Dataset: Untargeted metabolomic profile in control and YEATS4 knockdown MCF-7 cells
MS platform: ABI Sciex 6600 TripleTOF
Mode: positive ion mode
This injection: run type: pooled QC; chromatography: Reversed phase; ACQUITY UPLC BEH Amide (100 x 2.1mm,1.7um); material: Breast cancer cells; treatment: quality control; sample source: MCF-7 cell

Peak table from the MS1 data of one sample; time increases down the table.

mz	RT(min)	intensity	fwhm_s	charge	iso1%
679.043	5.58	2.2e5	4	1	20
104.995	5.58	2.2e5	7	1	3
785.012	5.58	2.0e5	4	1	18
761.049	5.58	1.5e5	4	1	22
351.016	5.58	1.5e5	6	-	-
867.018	5.58	1.3e5	4	1	22
843.056	5.58	1.1e5	4	1	24
949.025	5.58	9.3e4	4	1	22
726.966	5.58	9.1e4	6	1	17
808.974	5.58	8.6e4	6	1	18
925.064	5.58	6.3e4	4	1	30
890.980	5.58	6.0e4	5	1	21
1031.031	5.58	5.5e4	4	1	31
568.014	5.58	5.2e4	4	2	38
579.995	5.58	4.8e4	4	1	13
1007.071	5.58	4.7e4	4	1	32
972.987	5.58	4.3e4	4	1	29
650.020	5.58	4.2e4	5	1	17
591.975	5.58	3.8e4	5	1	11
662.000	5.58	3.5e4	4	2	50
673.983	5.58	3.4e4	5	1	15
632.977	5.58	3.3e4	4	2	44
1054.993	5.58	3.3e4	4	1	29
744.006	5.58	3.3e4	4	2	45
755.990	5.58	3.3e4	4	1	18
509.970	5.58	3.2e4	6	-	-
714.986	5.58	3.0e4	4	2	51
732.029	5.58	3.0e4	4	2	47
497.986	5.58	2.9e4	4	2	31
527.010	5.58	2.7e4	4	2	39
609.017	5.58	2.6e4	4	2	53
837.999	5.58	2.6e4	6	1	21
691.024	5.58	2.5e4	4	2	50
796.992	5.58	2.5e4	4	2	51
767.968	5.58	2.5e4	4	1	17
1113.037	5.58	2.4e4	4	1	34
826.015	5.58	2.2e4	4	2	57
1089.077	5.58	2.2e4	4	1	39
814.037	5.58	2.1e4	4	1	26
1137.000	5.58	2.1e4	4	1	37
521.949	5.58	2.1e4	6	2	35
920.001	5.58	1.7e4	4	1	39
292.971	5.59	3.1e5	7	1	5
456.985	5.59	2.2e5	7	1	9
374.977	5.59	1.7e5	7	1	9
644.960	5.59	8.8e4	6	1	15
562.953	5.59	6.9e4	7	1	12
550.971	5.59	3.6e4	5	2	33
685.963	5.59	3.0e4	4	1	15
578.984	5.59	2.9e4	7	-	-
832.934	5.59	2.9e4	6	1	22
603.956	5.59	2.1e4	6	2	37
849.975	5.59	2.1e4	4	1	21
480.947	5.60	5.3e4	7	1	11
496.978	5.60	3.8e4	7	-	-
750.927	5.60	2.2e4	6	1	21
668.921	5.60	1.8e4	7	1	23
335.107	5.60	1.8e4	3	-	-
250.958	5.61	6.4e4	9	1	4
332.965	5.61	4.8e4	8	1	6
398.939	5.61	4.6e4	8	1	8
316.933	5.61	4.3e4	9	-	-
414.972	5.61	2.7e4	7	1	9
128.958	5.63	4.8e5	10	-	-
284.020	5.64	7.6e4	3	-	-
307.983	5.64	3.4e4	3	-	-
234.926	5.64	3.0e4	7	-	-
299.032	5.64	2.7e4	2	-	-
389.989	5.64	1.7e4	2	-	-
120.007	5.65	7.7e4	3	-	-
242.007	5.65	2.4e4	3	-	-
265.970	5.65	2.4e4	4	-	-
162.119	5.68	3.8e5	8	1	6
634.358	5.68	5.2e4	5	1	28
122.076	5.69	1.0e5	9	1	6
144.053	5.69	4.5e4	10	1	6
265.122	5.70	2.3e5	10	1	11
124.091	5.75	4.3e4	22	1	7
244.139	5.75	2.3e4	3	-	-
170.099	5.77	8.8e4	7	-	-
148.047	5.77	5.8e4	4	-	-
120.069	5.77	2.5e4	7	1	7
129.070	5.77	2.3e4	6	1	9
74.062	5.77	2.0e4	6	1	3
217.137	5.78	1.7e4	3	-	-
229.163	5.80	5.7e4	4	-	-
191.048	5.81	9.5e4	5	1	6
527.164	5.81	8.4e4	5	-	-
359.106	5.81	4.8e4	5	1	11
863.281	5.81	2.5e4	4	1	27
130.055	5.82	1.8e6	4	1	5
147.081	5.82	1.0e6	4	1	4
84.047	5.82	5.4e5	4	1	3
169.065	5.82	1.9e5	5	-	-
151.053	5.82	8.9e4	6	-	-
152.037	5.82	5.8e4	6	1	6
101.074	5.82	2.3e4	4	-	-
110.112	5.87	3.7e4	4	1	6
93.084	5.87	2.1e4	4	1	6
745.454	5.88	8.5e5	4	1	34
